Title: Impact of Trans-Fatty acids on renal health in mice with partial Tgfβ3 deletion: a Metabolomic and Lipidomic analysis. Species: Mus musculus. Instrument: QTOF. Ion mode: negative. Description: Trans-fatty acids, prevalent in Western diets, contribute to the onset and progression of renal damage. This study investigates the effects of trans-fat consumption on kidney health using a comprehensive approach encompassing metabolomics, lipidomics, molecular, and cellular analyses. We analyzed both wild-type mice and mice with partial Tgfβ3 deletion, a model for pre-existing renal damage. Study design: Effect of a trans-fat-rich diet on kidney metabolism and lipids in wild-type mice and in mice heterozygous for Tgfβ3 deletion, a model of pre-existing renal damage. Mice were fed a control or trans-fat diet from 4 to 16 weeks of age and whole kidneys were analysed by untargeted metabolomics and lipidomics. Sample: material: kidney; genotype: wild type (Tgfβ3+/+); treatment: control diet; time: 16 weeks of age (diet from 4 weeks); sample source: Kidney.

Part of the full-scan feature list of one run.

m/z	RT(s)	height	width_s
342.853	2349	1.1e3	9
292.869	2357	1.3e3	30
222.973	2357	1.0e3	28
264.867	2362	1.1e3	29
221.975	2364	1.8e3	7
173.909	2368	1.1e3	12
248.878	2372	1.1e3	16
281.964	2373	1.7e3	41
145.947	2375	2.5e3	7
310.986	2376	1.1e3	25
292.878	2378	1.3e3	22
221.971	2381	2.1e3	17
264.864	2381	1.2e3	9
221.975	2387	1.9e3	9
213.056	2390	2.8e3	8
